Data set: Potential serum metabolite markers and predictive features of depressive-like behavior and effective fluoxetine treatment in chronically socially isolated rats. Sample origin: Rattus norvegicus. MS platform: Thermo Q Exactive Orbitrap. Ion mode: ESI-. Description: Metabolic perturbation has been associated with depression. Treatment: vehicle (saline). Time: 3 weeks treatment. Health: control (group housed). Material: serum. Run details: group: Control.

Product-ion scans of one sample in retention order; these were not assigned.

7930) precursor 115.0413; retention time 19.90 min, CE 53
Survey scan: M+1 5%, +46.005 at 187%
m/z 54.037 [78], 69.624 [87], 73.657 [82], 94.403 [91], 112.029 [100].

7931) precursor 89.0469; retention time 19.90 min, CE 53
m/z 71.014 [100], 87.009 [78].

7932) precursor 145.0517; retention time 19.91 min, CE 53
m/z 56.899 [64], 73.172 [62], 97.412 [100].

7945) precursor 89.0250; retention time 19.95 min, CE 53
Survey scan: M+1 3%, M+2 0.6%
m/z 71.014 [3], 87.009 [2], 89.025 [100].

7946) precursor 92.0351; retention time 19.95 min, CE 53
m/z 50.142 [4], 61.964 [5], 92.035 [100].

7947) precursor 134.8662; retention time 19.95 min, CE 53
m/z 52.609 [8], 59.541 [8], 63.271 [8], 65.158 [8], 73.321 [9], 117.437 [10], 131.255 [12], 134.867 [100].

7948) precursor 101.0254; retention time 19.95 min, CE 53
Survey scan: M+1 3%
m/z 51.394 [51], 51.889 [51], 54.772 [54], 73.030 [100], 74.058 [54], 88.057 [62].

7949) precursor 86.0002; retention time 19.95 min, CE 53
m/z 52.849 [25], 56.965 [25], 63.925 [25], 79.431 [27], 86.000 [100].

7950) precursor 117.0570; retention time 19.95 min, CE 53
m/z 78.947 [39], 91.975 [50], 99.927 [100], 117.057 [66].

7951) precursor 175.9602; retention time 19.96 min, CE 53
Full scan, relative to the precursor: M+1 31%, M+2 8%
m/z 85.755 [49], 92.382 [59], 96.058 [60], 106.429 [55], 118.967 [74], 137.328 [59], 147.967 [100].

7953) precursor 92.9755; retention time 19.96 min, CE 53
m/z 57.542 [96], 60.596 [100].

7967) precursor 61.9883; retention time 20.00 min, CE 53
m/z 61.988 [100].

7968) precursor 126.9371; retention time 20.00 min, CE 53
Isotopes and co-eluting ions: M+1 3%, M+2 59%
m/z 57.417 [27], 82.947 [100], 122.092 [32].

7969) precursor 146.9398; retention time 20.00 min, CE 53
m/z 61.988 [100], 89.025 [8], 90.972 [27], 102.950 [7], 118.967 [29].

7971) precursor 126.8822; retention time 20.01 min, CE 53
m/z 57.026 [38], 82.946 [100], 94.907 [54], 118.966 [47].

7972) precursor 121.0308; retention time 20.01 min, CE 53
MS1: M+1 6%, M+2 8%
m/z 56.321 [15], 77.960 [16], 88.418 [16], 102.645 [19], 121.031 [100].

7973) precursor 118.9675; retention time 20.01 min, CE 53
m/z 54.264 [100].

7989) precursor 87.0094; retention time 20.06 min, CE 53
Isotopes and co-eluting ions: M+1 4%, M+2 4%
m/z 54.383 [25], 55.924 [26], 59.335 [25], 60.781 [27], 63.747 [28], 71.974 [30], 85.336 [30], 87.009 [100].

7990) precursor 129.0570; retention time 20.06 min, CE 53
m/z 52.091 [39], 72.630 [52], 75.680 [43], 84.944 [100], 87.044 [39], 102.244 [42].

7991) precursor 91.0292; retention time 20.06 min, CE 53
m/z 63.536 [25], 91.029 [100].

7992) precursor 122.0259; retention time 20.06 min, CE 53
m/z 61.988 [100], 66.035 [45], 94.030 [64], 122.026 [76].

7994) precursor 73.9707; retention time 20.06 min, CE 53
m/z 51.264 [86], 59.934 [88], 65.221 [100], 69.429 [88].

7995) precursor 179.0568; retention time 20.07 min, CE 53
m/z 59.014 [83], 59.216 [64], 88.904 [79], 112.398 [73], 122.961 [100].

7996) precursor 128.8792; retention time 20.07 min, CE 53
m/z 81.213 [49], 84.944 [100].

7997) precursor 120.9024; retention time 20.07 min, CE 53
m/z 59.296 [89], 60.084 [88], 64.003 [100], 74.251 [89].

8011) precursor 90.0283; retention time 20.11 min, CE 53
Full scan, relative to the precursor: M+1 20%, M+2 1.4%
m/z 64.909 [4], 76.093 [5], 88.013 [5], 90.028 [100].

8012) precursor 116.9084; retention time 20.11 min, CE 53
m/z 71.734 [38], 74.415 [40], 77.513 [41], 84.298 [41], 99.927 [100], 113.036 [50].

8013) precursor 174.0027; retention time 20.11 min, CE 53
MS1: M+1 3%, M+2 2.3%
m/z 61.988 [100], 91.976 [7], 100.109 [7], 113.838 [6], 141.161 [7].

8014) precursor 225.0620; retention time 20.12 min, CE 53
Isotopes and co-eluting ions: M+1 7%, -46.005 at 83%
m/z 69.913 [82], 86.217 [92], 130.765 [90], 184.533 [99], 184.645 [99], 198.078 [100], 198.516 [94].

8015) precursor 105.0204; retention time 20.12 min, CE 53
m/z 52.809 [76], 57.168 [85], 74.309 [94], 82.004 [100], 96.388 [96].

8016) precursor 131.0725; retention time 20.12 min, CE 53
m/z 54.988 [44], 85.066 [94], 108.147 [49], 131.073 [100].

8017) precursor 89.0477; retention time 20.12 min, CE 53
m/z 71.014 [100], 72.993 [15], 87.009 [77].

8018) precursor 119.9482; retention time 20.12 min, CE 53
m/z 56.480 [21], 58.325 [24], 61.988 [100], 82.521 [25], 91.064 [24], 113.750 [24].

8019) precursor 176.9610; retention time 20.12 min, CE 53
m/z 57.442 [87], 57.987 [81], 74.122 [89], 74.446 [94], 75.859 [100], 90.312 [86], 115.282 [89].

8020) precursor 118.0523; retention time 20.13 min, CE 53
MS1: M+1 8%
m/z 59.786 [91], 64.700 [94], 76.509 [100], 79.887 [99], 104.558 [97].

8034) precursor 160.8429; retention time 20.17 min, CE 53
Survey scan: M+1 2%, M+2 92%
m/z 50.490 [19], 50.497 [17], 57.133 [19], 59.014 [21], 73.030 [38], 78.642 [22], 86.344 [23], 95.470 [24], 160.843 [100].

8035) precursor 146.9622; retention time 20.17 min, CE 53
m/z 61.988 [100], 70.020 [6], 87.926 [6], 89.025 [6], 90.972 [29], 118.968 [45], 134.838 [8].

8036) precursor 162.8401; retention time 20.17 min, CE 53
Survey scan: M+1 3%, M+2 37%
m/z 57.127 [30], 66.138 [33], 66.875 [31], 89.758 [33], 104.389 [39], 126.966 [41], 162.841 [100].

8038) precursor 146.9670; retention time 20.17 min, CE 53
m/z 61.988 [100], 87.926 [13], 90.972 [20], 102.950 [10], 118.968 [38], 132.838 [7].

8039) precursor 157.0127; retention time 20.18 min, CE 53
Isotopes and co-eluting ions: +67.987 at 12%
m/z 54.933 [25], 89.020 [31], 89.025 [100], 91.975 [33], 100.127 [28], 115.040 [36], 141.042 [31].

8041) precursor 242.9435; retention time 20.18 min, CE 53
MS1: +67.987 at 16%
m/z 51.908 [85], 133.852 [94], 182.107 [96], 187.195 [100].

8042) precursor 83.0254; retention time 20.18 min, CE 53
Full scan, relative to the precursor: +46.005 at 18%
m/z 50.473 [39], 55.438 [42], 65.038 [41], 75.510 [34], 83.025 [100].

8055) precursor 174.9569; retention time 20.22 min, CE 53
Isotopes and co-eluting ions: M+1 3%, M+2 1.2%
m/z 90.972 [50], 105.960 [2], 118.968 [100], 146.962 [90], 174.957 [11].

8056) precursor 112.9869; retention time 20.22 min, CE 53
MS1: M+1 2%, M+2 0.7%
m/z 51.503 [10], 54.607 [8], 68.996 [100], 91.976 [13], 92.004 [12].

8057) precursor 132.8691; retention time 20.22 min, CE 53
m/z 71.345 [10], 82.472 [10], 132.869 [100].

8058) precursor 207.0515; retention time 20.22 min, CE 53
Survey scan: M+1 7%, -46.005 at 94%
m/z 51.798 [76], 58.611 [83], 68.231 [78], 69.903 [81], 151.250 [80], 160.618 [100].

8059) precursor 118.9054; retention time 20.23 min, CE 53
m/z 50.499 [86], 70.012 [100], 70.052 [93], 79.629 [99], 104.797 [99].

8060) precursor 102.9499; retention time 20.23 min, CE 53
m/z 57.034 [73], 59.014 [100], 62.967 [30], 73.030 [55], 91.978 [30].

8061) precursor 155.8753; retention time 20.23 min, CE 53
m/z 51.800 [21], 57.976 [100], 60.257 [21], 98.006 [26], 121.785 [28], 147.525 [23].

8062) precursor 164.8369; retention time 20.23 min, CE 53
m/z 59.042 [61], 75.048 [64], 98.918 [74], 136.933 [100], 164.837 [75].

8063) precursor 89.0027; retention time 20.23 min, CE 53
m/z 71.014 [100], 72.993 [19], 87.009 [53].

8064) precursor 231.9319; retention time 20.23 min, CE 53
m/z 64.431 [76], 64.807 [68], 69.984 [72], 91.974 [100], 114.292 [79], 163.336 [75].

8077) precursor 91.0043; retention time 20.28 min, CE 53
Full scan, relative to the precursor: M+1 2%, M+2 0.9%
m/z 62.187 [81], 68.260 [88], 87.594 [92], 88.258 [100].

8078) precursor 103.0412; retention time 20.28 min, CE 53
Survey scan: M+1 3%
m/z 57.034 [20], 59.014 [100], 73.030 [42], 103.041 [67].

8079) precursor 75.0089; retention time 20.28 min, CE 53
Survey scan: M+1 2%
m/z 64.288 [9], 66.742 [10], 75.009 [100].

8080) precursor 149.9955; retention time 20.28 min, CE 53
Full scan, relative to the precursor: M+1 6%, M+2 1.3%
m/z 66.161 [100], 102.754 [86], 104.454 [81], 112.029 [85], 121.392 [97], 133.539 [81].

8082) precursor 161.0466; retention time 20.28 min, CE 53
m/z 50.488 [52], 66.378 [63], 73.030 [100], 73.792 [54], 80.553 [66], 83.527 [53], 90.791 [62], 91.825 [69], 130.564 [65], 131.294 [64], 148.609 [62], 157.714 [67], 159.040 [63].

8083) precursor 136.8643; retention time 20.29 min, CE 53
m/z 59.958 [27], 78.056 [30], 93.035 [100], 136.864 [90].

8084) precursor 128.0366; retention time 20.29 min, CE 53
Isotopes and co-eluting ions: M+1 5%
m/z 57.719 [35], 64.234 [27], 77.627 [32], 80.339 [40], 115.331 [33], 122.968 [39], 128.037 [100].

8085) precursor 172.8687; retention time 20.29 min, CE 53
m/z 53.050 [49], 70.907 [58], 133.104 [62], 154.950 [100].

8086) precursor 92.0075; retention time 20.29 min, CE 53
m/z 63.370 [100].

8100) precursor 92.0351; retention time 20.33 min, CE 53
m/z 50.797 [4], 60.343 [4], 64.681 [6], 75.167 [5], 92.035 [100].

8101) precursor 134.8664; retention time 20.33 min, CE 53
m/z 51.606 [9], 89.025 [21], 114.321 [11], 134.867 [100].
